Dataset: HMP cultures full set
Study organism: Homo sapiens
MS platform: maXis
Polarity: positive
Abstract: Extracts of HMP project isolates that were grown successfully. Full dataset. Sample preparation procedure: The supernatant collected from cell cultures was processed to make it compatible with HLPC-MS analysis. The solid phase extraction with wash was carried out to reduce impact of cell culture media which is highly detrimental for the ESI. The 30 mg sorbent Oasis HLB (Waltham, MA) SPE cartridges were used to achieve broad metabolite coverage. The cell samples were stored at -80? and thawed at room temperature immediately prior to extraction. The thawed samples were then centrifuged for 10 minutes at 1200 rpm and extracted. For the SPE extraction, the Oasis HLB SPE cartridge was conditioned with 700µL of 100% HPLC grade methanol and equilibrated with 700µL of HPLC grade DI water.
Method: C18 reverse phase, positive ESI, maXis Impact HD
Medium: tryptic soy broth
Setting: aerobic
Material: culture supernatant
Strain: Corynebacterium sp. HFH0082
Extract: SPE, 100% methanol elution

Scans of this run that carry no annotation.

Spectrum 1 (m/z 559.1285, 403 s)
strong (>30%): 559.126
medium (5-30%): 172.149 195.103 209.085 219.111 225.060 227.016 263.138 267.008 285.053 286.816 288.988 302.217 357.073 360.194 361.021 402.185 478.213

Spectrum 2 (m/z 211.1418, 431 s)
strong (>30%): 211.143
medium (5-30%): 86.087 109.070 119.061 126.077 138.119 169.083 170.945 183.149 195.097 203.013

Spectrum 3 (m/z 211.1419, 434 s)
strong (>30%): 211.141
medium (5-30%): 86.090 98.052 170.187
weak (<5%): 83.076 99.053 127.079 165.098 183.137 193.130

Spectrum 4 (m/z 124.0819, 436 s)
strong (>30%): 124.082
medium (5-30%): 123.086 124.034

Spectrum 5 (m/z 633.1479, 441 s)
strong (>30%): 633.150
medium (5-30%): 357.063 372.102
weak (<5%): 162.908 223.065 224.064 225.039 226.045 267.003 285.034 286.009 287.002 299.062 300.083 301.064 355.071 356.080 371.108

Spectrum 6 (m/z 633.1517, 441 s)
strong (>30%): 633.151
weak (<5%): 167.056 225.041 225.060 226.049 228.038 299.066 355.069 356.057 357.072 361.024 371.113 372.107 373.098 375.088 431.082 432.090 447.123

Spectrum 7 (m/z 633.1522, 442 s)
strong (>30%): 633.152
weak (<5%): 80.940 223.065 223.088 227.038 297.083 299.062 300.086 301.058 350.870 355.076 356.076 358.070 372.107 373.090 374.103 431.081 617.939

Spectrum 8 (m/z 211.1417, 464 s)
strong (>30%): 211.144
medium (5-30%): 86.090 97.090 98.056 124.066 168.131 183.144
weak (<5%): 110.064 131.969 151.063 156.072 169.104

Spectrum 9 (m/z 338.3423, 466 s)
strong (>30%): 321.318 338.344
medium (5-30%): 81.064 83.040 83.077 93.062 95.081 97.093 109.100 111.112 114.085 121.094 125.092 135.112 156.136 163.145 205.189 303.307

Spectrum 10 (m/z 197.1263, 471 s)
strong (>30%): 197.125
medium (5-30%): 84.072 112.015 113.064 129.096 154.066 169.126

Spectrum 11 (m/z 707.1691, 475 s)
strong (>30%): 707.170
medium (5-30%): 225.041 357.070
weak (<5%): 223.060 224.064 227.038 285.007 299.068 355.069 356.072 359.030 371.102 372.103 373.101 429.081 430.091 431.087 447.113

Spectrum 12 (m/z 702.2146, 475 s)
strong (>30%): 223.062 225.044 285.013 299.062 355.072 356.070 371.101 372.103 429.093
medium (5-30%): 267.001 283.029 286.017 297.078 300.059 359.029 361.027 445.124 446.120

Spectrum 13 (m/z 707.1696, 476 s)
strong (>30%): 707.168
medium (5-30%): 225.043 300.061 373.099
weak (<5%): 92.051 226.037 227.038 286.011 297.082 299.060 355.066 356.071 371.101 374.092 376.090 431.093 446.114 447.112

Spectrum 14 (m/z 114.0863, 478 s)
strong (>30%): 114.086
medium (5-30%): 79.045 89.992 90.928 92.943 99.001 100.007

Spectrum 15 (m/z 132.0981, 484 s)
strong (>30%): 86.089 87.998 97.005 106.006 107.008 109.011 111.015 112.017 120.952 132.096
medium (5-30%): 97.061 99.027 115.953

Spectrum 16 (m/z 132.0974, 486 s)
strong (>30%): 86.089 111.014 132.096
medium (5-30%): 97.004 106.009 107.006 110.905 115.071 115.959 117.954 121.960

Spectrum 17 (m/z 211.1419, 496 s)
strong (>30%): 211.143
medium (5-30%): 86.088 155.152 164.102 166.121 183.150
weak (<5%): 114.087 115.083 154.061

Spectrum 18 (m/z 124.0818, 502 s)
strong (>30%): 124.082
medium (5-30%): 80.041 83.052 104.052 112.034
weak (<5%): 106.067

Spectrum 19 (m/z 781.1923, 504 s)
strong (>30%): 781.189
medium (5-30%): 223.063 225.042 285.010 286.012 297.081 299.064 300.063 301.058 355.069 356.067 357.072 359.029 371.107 372.108 373.071 373.105
weak (<5%): 447.120

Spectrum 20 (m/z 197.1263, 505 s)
strong (>30%): 197.125
medium (5-30%): 98.055 113.067 120.074 123.080 125.016 153.064 154.071 169.129 170.135
weak (<5%): 103.050

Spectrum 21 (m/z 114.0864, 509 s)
strong (>30%): 114.086
medium (5-30%): 74.929 92.943 96.077 98.970 99.002 108.006

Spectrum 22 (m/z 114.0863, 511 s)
strong (>30%): 114.086
medium (5-30%): 74.925 89.994 96.074 99.000
weak (<5%): 93.945

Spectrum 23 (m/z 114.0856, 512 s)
strong (>30%): 114.086
medium (5-30%): 86.064 89.996 90.995 92.943 96.078 99.000 102.014 108.007

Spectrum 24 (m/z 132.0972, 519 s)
strong (>30%): 86.087 111.014
medium (5-30%): 96.931 97.003 98.037 101.003 106.008 115.960 132.101

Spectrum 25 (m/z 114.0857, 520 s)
strong (>30%): 114.086
medium (5-30%): 85.058 99.001 108.005

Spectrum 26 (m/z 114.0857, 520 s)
strong (>30%): 114.086
medium (5-30%): 92.934 99.002 108.005 108.953

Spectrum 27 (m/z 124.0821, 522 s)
strong (>30%): 124.083
medium (5-30%): 123.087 123.954 124.037

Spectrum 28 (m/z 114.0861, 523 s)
strong (>30%): 114.087
medium (5-30%): 92.938 99.997 108.007
weak (<5%): 74.929

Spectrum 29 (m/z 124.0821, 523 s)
strong (>30%): 124.084
medium (5-30%): 83.059
weak (<5%): 108.062

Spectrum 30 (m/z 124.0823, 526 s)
strong (>30%): 124.082
medium (5-30%): 84.038
weak (<5%): 79.048
